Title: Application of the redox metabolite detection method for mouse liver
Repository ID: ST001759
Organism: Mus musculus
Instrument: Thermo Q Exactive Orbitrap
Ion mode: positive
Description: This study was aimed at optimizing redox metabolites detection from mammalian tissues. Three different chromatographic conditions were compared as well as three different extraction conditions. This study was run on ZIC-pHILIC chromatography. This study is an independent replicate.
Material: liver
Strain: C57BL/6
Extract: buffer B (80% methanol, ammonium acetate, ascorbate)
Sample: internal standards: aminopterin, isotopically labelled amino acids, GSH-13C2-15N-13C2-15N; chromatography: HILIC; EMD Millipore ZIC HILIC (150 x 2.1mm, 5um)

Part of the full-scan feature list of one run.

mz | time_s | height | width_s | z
422.864 | 1137 | 3.8e4 | 63 | -
412.850 | 1137 | 1.9e4 | 20 | -
438.379 | 1138 | 1.9e4 | 44 | -
219.983 | 1140 | 7.6e4 | 158 | -
196.967 | 1140 | 4.7e4 | 84 | -
195.983 | 1140 | 3.1e4 | 118 | -
141.139 | 1140 | 2.1e4 | 26 | -
214.940 | 1141 | 2.6e4 | 65 | -
360.864 | 1141 | 2.1e4 | 36 | -
488.358 | 1141 | 2.0e4 | 27 | -
139.018 | 1143 | 1.2e5 | 11 | -
760.218 | 1143 | 2.3e4 | 21 | -
476.198 | 1143 | 2.2e4 | 45 | -
215.103 | 1143 | 2.0e4 | 24 | -
108.044 | 1143 | 2.0e4 | 18 | -
244.191 | 1144 | 2.5e4 | 15 | -
184.920 | 1144 | 2.2e4 | 36 | -
139.050 | 1146 | 5.8e4 | 9 | -
158.081 | 1146 | 2.1e4 | 18 | -
145.050 | 1146 | 2.0e4 | 20 | -
180.003 | 1146 | 2.0e4 | 23 | -
128.082 | 1146 | 1.9e4 | 23 | -
194.154 | 1147 | 2.3e4 | 32 | -
297.925 | 1147 | 2.2e4 | 80 | -
133.101 | 1147 | 2.2e4 | 87 | -
136.950 | 1150 | 1.3e5 | 177 | -
201.087 | 1150 | 2.2e4 | 48 | -
612.181 | 1150 | 2.0e4 | 54 | -
231.159 | 1150 | 2.0e4 | 42 | -
260.912 | 1150 | 1.9e4 | 33 | -
261.121 | 1152 | 2.9e4 | 124 | -
153.102 | 1152 | 2.3e4 | 44 | -
164.107 | 1152 | 1.9e4 | 45 | -
186.944 | 1153 | 9.0e4 | 103 | -
457.158 | 1153 | 3.9e4 | 62 | -
150.091 | 1153 | 2.3e4 | 94 | -
294.206 | 1153 | 1.9e4 | 33 | -
218.949 | 1155 | 1.3e5 | 116 | -
139.018 | 1155 | 9.4e4 | 9 | -
126.055 | 1155 | 7.7e4 | 44 | -
400.856 | 1155 | 3.9e4 | 48 | -
280.911 | 1155 | 2.3e4 | 89 | -
759.220 | 1155 | 2.3e4 | 38 | -
183.138 | 1155 | 2.1e4 | 142 | -
155.082 | 1155 | 2.1e4 | 23 | -
235.154 | 1155 | 2.0e4 | 9 | -
240.931 | 1156 | 3.5e4 | 60 | -
322.879 | 1156 | 3.5e4 | 36 | -
239.128 | 1156 | 2.7e4 | 72 | -
366.869 | 1156 | 2.5e4 | 60 | -
251.047 | 1158 | 2.2e4 | 41 | -
193.122 | 1158 | 2.0e4 | 20 | -
137.025 | 1158 | 1.9e4 | 9 | -
422.838 | 1158 | 1.8e4 | 17 | -
300.897 | 1159 | 4.1e4 | 44 | -
202.934 | 1159 | 2.5e4 | 74 | -
221.138 | 1159 | 2.2e4 | 14 | -
200.128 | 1159 | 1.9e4 | 18 | -
138.066 | 1161 | 2.2e4 | 69 | -
98.984 | 1162 | 4.1e4 | 23 | -
129.091 | 1162 | 2.3e4 | 45 | -
200.951 | 1162 | 2.1e4 | 45 | -
88.112 | 1162 | 2.0e4 | 65 | -
242.914 | 1164 | 1.0e5 | 59 | -
538.806 | 1164 | 2.2e4 | 24 | -
201.087 | 1164 | 2.1e4 | 20 | -
196.105 | 1164 | 1.9e4 | 32 | -
140.972 | 1165 | 1.7e5 | 71 | -
139.018 | 1165 | 7.1e4 | 47 | -
130.958 | 1165 | 4.2e4 | 38 | -
284.920 | 1165 | 4.2e4 | 56 | -
358.880 | 1165 | 2.8e4 | 44 | -
280.923 | 1165 | 2.4e4 | 41 | -
311.164 | 1165 | 2.1e4 | 29 | -
450.851 | 1165 | 2.1e4 | 18 | -
226.904 | 1167 | 3.2e4 | 48 | -
186.912 | 1167 | 2.9e4 | 69 | -
388.851 | 1167 | 2.7e4 | 38 | -
464.844 | 1167 | 2.6e4 | 36 | -
262.913 | 1167 | 2.1e4 | 39 | -
428.843 | 1167 | 2.0e4 | 24 | -
374.857 | 1168 | 1.0e5 | 45 | -
226.936 | 1168 | 6.4e4 | 63 | -
557.246 | 1168 | 4.6e4 | 66 | -
480.821 | 1168 | 3.5e4 | 41 | -
151.076 | 1168 | 1.9e4 | 21 | -
454.843 | 1170 | 5.4e4 | 41 | -
136.076 | 1170 | 2.0e4 | 84 | -
586.786 | 1171 | 6.3e4 | 35 | -
652.758 | 1171 | 6.1e4 | 36 | -
128.958 | 1171 | 2.5e4 | 15 | -
798.713 | 1171 | 2.3e4 | 23 | -
180.102 | 1171 | 2.0e4 | 169 | -
268.893 | 1173 | 1.2e5 | 63 | -
414.850 | 1173 | 9.8e4 | 47 | -
484.896 | 1173 | 9.0e4 | 39 | -
292.908 | 1173 | 5.0e4 | 48 | -
378.905 | 1173 | 4.7e4 | 45 | -
464.883 | 1173 | 3.8e4 | 29 | -
346.895 | 1173 | 3.6e4 | 39 | -
235.921 | 1173 | 3.4e4 | 33 | -
128.948 | 1173 | 3.1e4 | 30 | -
275.913 | 1173 | 3.0e4 | 36 | -
157.086 | 1173 | 2.6e4 | 57 | -
141.139 | 1173 | 2.3e4 | 35 | -
87.044 | 1173 | 2.2e4 | 20 | -
114.055 | 1173 | 2.2e4 | 158 | -
266.897 | 1173 | 1.8e4 | 33 | -
316.188 | 1174 | 1.3e5 | 56 | 1
348.878 | 1174 | 2.9e4 | 48 | -
541.817 | 1174 | 2.3e4 | 12 | -
418.871 | 1176 | 4.5e4 | 17 | -
398.885 | 1176 | 4.3e4 | 32 | -
312.907 | 1176 | 3.9e4 | 36 | -
306.902 | 1176 | 3.2e4 | 47 | -
215.125 | 1176 | 2.8e4 | 41 | -
332.900 | 1176 | 2.2e4 | 39 | -
235.154 | 1176 | 2.0e4 | 15 | -
341.885 | 1176 | 1.9e4 | 18 | -
276.914 | 1176 | 1.9e4 | 26 | -
112.076 | 1176 | 1.9e4 | 30 | -
308.886 | 1177 | 1.6e5 | 53 | -
314.903 | 1177 | 1.3e5 | 32 | -
546.794 | 1177 | 8.4e4 | 36 | -
128.949 | 1177 | 3.1e4 | 33 | -
380.900 | 1177 | 2.4e4 | 20 | -
425.287 | 1177 | 2.3e4 | 45 | -
550.814 | 1177 | 1.9e4 | 23 | -
152.071 | 1177 | 1.9e4 | 48 | -
180.964 | 1179 | 1.7e5 | 48 | -
208.939 | 1179 | 1.5e5 | 38 | -
398.872 | 1179 | 3.7e4 | 44 | -
764.737 | 1179 | 3.4e4 | 32 | -
698.765 | 1179 | 3.2e4 | 24 | -
191.128 | 1179 | 2.7e4 | 133 | -
570.808 | 1179 | 2.1e4 | 26 | -
236.922 | 1179 | 2.0e4 | 18 | -
592.802 | 1180 | 6.3e4 | 29 | -
378.878 | 1180 | 4.1e4 | 42 | -
478.838 | 1180 | 2.7e4 | 39 | -
476.198 | 1180 | 2.2e4 | 20 | -
486.839 | 1182 | 1.9e5 | 32 | -
234.077 | 1182 | 1.7e5 | 60 | -
636.793 | 1182 | 6.3e4 | 26 | -
98.984 | 1182 | 3.8e4 | 18 | -
273.167 | 1182 | 3.8e4 | 51 | -
720.775 | 1182 | 3.6e4 | 27 | -
444.851 | 1182 | 3.4e4 | 26 | -
782.773 | 1182 | 2.7e4 | 23 | -
412.867 | 1182 | 2.7e4 | 44 | -
272.915 | 1182 | 2.0e4 | 39 | -
212.033 | 1182 | 2.0e4 | 11 | -
552.811 | 1183 | 1.7e5 | 32 | -
252.928 | 1183 | 9.1e4 | 41 | -
658.774 | 1183 | 7.7e4 | 24 | -
358.892 | 1183 | 7.6e4 | 39 | -
758.721 | 1183 | 2.0e4 | 35 | -
590.807 | 1183 | 2.0e4 | 15 | -
286.928 | 1185 | 9.2e4 | 36 | -
530.830 | 1185 | 7.0e4 | 29 | -
508.847 | 1185 | 6.1e4 | 30 | -
614.810 | 1185 | 5.0e4 | 30 | -
420.867 | 1185 | 5.0e4 | 35 | -
570.846 | 1185 | 4.1e4 | 21 | -
676.810 | 1185 | 3.9e4 | 24 | -
826.735 | 1185 | 2.5e4 | 17 | -
318.900 | 1186 | 1.3e5 | 38 | -
424.864 | 1186 | 1.2e5 | 35 | -
402.882 | 1186 | 1.0e5 | 32 | -
296.918 | 1186 | 7.8e4 | 36 | -
592.828 | 1186 | 6.3e4 | 21 | -
352.900 | 1186 | 4.5e4 | 32 | -
584.800 | 1186 | 4.5e4 | 23 | -
486.865 | 1186 | 4.4e4 | 36 | -
698.793 | 1186 | 3.7e4 | 27 | -
654.829 | 1186 | 3.6e4 | 27 | -
531.816 | 1186 | 3.2e4 | 24 | -
157.083 | 1186 | 3.2e4 | 24 | -
526.883 | 1186 | 2.6e4 | 35 | -
84.044 | 1186 | 2.3e4 | 45 | -
251.047 | 1186 | 2.0e4 | 20 | -
354.895 | 1188 | 4.6e4 | 35 | -
206.943 | 1188 | 4.5e4 | 47 | -
484.843 | 1188 | 4.5e4 | 35 | -
128.950 | 1188 | 3.3e4 | 9 | -
128.959 | 1188 | 3.1e4 | 18 | -
551.813 | 1188 | 3.1e4 | 24 | -
534.811 | 1188 | 2.7e4 | 29 | -
804.756 | 1188 | 2.6e4 | 29 | -
632.846 | 1188 | 2.2e4 | 29 | -
498.831 | 1188 | 2.1e4 | 18 | -
548.865 | 1188 | 2.0e4 | 24 | -
692.748 | 1189 | 2.9e4 | 36 | -
524.836 | 1189 | 2.3e4 | 29 | -
223.064 | 1189 | 2.1e4 | 29 | -
204.160 | 1191 | 1.9e4 | 42 | -
494.814 | 1192 | 2.0e4 | 12 | -
84.911 | 1194 | 3.0e4 | 38 | -
237.170 | 1194 | 2.4e4 | 100 | -
612.181 | 1194 | 2.4e4 | 42 | -
